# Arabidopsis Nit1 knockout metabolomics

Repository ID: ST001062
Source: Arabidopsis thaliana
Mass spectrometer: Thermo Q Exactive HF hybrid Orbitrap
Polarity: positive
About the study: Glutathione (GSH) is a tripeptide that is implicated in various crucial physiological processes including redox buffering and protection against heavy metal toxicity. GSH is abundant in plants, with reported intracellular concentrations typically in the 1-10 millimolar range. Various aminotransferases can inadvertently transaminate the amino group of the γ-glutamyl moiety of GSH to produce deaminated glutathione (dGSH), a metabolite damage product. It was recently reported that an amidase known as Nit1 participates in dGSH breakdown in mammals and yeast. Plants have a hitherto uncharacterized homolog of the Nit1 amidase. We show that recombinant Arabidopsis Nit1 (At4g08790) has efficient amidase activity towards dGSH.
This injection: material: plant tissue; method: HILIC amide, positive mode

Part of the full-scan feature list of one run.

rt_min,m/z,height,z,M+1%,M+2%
5.79,833.5185,1.3e6,1,50,-
5.79,133.0801,8.8e5,-,-,-
5.80,631.2770,3.4e6,1,35,-
5.80,207.1383,9.3e5,1,15,-
5.81,298.1500,1.9e6,1,13,-
5.81,116.1072,1.3e6,-,-,-
5.81,355.1182,1.3e6,1,20,-
5.82,305.0871,1.7e6,-,-,-
5.82,262.1190,1.2e6,1,16,-
5.82,143.0341,8.5e5,-,-,-
5.82,490.2289,3.6e6,1,28,-
5.82,180.0869,1.8e6,-,-,-
5.82,305.1499,1.7e6,1,16,-
5.82,263.1791,1.4e6,1,12,-
5.82,205.1226,1.1e6,-,-,-
5.83,226.1077,1.4e6,-,-,-
5.83,214.0803,8.6e5,-,-,-
5.85,144.0657,3.2e6,-,-,-
5.85,228.0981,3.1e6,1,11,-
5.85,338.1238,3.0e6,1,18,-
5.85,409.1110,2.9e6,1,17,-
5.85,500.1767,2.6e6,-,-,-
5.85,152.0741,1.9e6,-,-,-
5.85,130.0653,1.5e6,-,-,-
5.85,522.1588,1.0e6,1,27,-
5.85,425.0848,8.5e5,-,-,-
5.86,156.1133,5.4e6,1,7,-
5.86,339.0715,2.2e6,-,-,-
5.86,265.1186,2.0e6,1,16,-
5.86,422.2026,1.8e6,1,19,-
5.86,381.2024,1.1e6,1,26,-
5.86,363.1053,1.0e6,1,16,-
5.86,146.0635,1.7e6,-,-,-
5.86,277.1285,1.3e6,1,16,-
5.86,366.1764,1.0e6,-,-,-
5.86,146.9804,9.2e5,-,-,-
5.87,457.2073,3.0e6,1,25,-
5.87,384.1657,2.9e6,1,14,-
5.87,382.1898,2.2e6,1,16,4
5.87,220.1367,2.0e6,1,10,-
5.87,144.9823,1.9e6,-,-,-
5.87,501.1876,1.5e6,1,31,-
5.87,471.1989,1.2e6,1,26,-
5.87,341.1235,1.1e6,1,14,-
5.88,134.0635,4.3e6,1,6,4
5.88,104.1071,2.0e6,-,-,-
5.88,296.1166,1.3e6,-,-,-
5.88,254.1250,1.1e6,-,-,-
5.88,204.0692,2.1e6,-,-,-
5.88,118.0652,2.0e6,-,-,-
5.88,314.0921,1.2e6,-,-,-
5.89,175.1483,1.5e6,-,-,-
5.90,633.2925,4.0e6,1,39,-
5.90,165.0946,3.8e6,1,10,-
5.90,374.1449,2.5e6,1,16,-
5.90,327.1476,1.9e6,1,17,-
5.90,102.0915,1.3e6,-,-,-
5.90,310.0780,8.8e5,-,-,-
5.91,287.0553,3.6e6,1,16,-
5.91,449.1082,1.6e6,1,23,-
5.91,367.1690,1.0e6,-,-,-
5.91,92.0370,9.7e5,-,-,-
5.91,339.1080,9.5e5,-,-,-
5.91,552.2082,6.0e6,1,25,9
5.91,172.0970,3.9e6,1,9,-
5.91,66.1279,2.1e6,-,-,-
5.91,91.0543,1.8e6,-,-,-
5.91,385.1246,1.4e6,1,21,-
5.91,205.1372,1.1e6,-,-,-
5.91,66.1291,1.0e6,-,-,-
5.91,424.1818,1.0e6,1,26,-
5.91,371.1453,9.6e5,1,12,-
5.91,402.1401,9.4e5,-,-,-
5.93,102.1279,1.6e6,-,-,-
5.94,147.0442,5.2e6,1,11,-
5.94,340.0793,4.7e6,-,-,-
5.94,305.1501,1.6e6,1,22,-
5.94,539.3434,1.1e6,1,28,-
5.95,379.0430,7.0e6,1,16,7
5.95,703.1491,3.5e6,1,36,-
5.95,91.0544,2.6e6,1,5,-
5.95,219.1162,1.9e6,1,13,-
5.95,236.1317,1.9e6,-,-,-
5.95,181.0860,1.7e6,-,-,-
5.95,541.3592,1.4e6,1,25,-
5.95,647.1253,1.1e6,-,-,-
5.95,378.1761,1.0e6,-,-,-
5.95,323.0764,8.6e5,-,-,-
5.95,354.1762,7.0e6,1,16,-
5.95,119.0493,2.9e6,1,9,-
5.95,175.1483,1.8e6,1,18,-
5.95,130.0650,1.1e6,-,-,-
5.97,147.0475,4.3e6,1,9,-
5.97,500.1554,3.7e6,1,30,-
5.97,383.1275,3.3e6,1,20,-
5.97,558.1909,2.4e6,1,33,15
5.97,221.0845,2.3e6,-,-,-
5.97,344.1026,1.4e6,-,-,-
5.97,132.0809,1.1e6,-,-,-
5.97,245.1863,1.0e6,-,-,-
